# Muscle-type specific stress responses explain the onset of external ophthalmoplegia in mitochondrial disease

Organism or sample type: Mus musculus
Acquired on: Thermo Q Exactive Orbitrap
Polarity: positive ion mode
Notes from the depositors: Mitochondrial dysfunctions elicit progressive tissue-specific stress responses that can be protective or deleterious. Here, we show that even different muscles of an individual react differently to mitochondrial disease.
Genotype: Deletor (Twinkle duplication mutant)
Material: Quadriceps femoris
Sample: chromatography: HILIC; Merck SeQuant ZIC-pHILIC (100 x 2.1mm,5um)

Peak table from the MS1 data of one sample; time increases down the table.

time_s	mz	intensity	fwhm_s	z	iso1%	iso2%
262	177.055	7.9e4	43	-	-	-
263	453.188	2.1e5	25	1	23	-
263	260.149	1.6e5	15	-	-	-
263	410.140	1.2e5	14	-	-	-
264	88.022	2.2e5	14	-	-	-
264	191.029	1.9e5	19	-	-	-
264	220.207	1.5e5	13	-	-	-
264	247.115	1.5e5	12	-	-	-
264	136.076	1.3e5	20	-	-	-
264	213.094	8.0e4	43	-	-	-
265	379.234	1.2e5	31	-	-	-
265	279.159	1.1e5	74	-	-	-
265	353.174	8.3e4	31	-	-	-
265	394.219	8.3e4	8	-	-	-
267	145.142	1.1e6	20	-	-	-
267	182.048	3.8e5	27	-	-	-
267	142.123	2.1e5	27	-	-	-
267	261.121	1.9e5	73	-	-	-
267	231.084	1.1e5	12	-	-	-
267	335.208	1.0e5	20	-	-	-
269	118.087	1.7e6	7	-	-	-
270	309.184	4.2e5	35	1	19	-
270	256.118	1.5e5	18	-	-	-
271	295.140	8.5e5	20	1	12	-
271	323.122	1.8e5	23	-	-	-
272	257.113	2.9e5	16	-	-	-
272	325.089	1.5e5	14	-	-	-
274	302.160	2.8e5	16	-	-	-
274	143.071	1.2e5	27	-	-	-
275	274.165	4.3e5	19	1	14	-
275	144.066	4.2e5	36	-	-	-
275	204.087	9.3e4	18	-	-	-
276	82.053	1.7e6	14	-	-	-
276	132.066	5.4e5	22	-	-	-
276	269.101	3.8e5	15	-	-	-
276	384.296	1.8e5	11	-	-	-
276	206.103	1.7e5	25	-	-	-
276	60.056	1.1e5	6	-	-	-
276	256.149	1.1e5	30	-	-	-
276	281.295	1.0e5	16	-	-	-
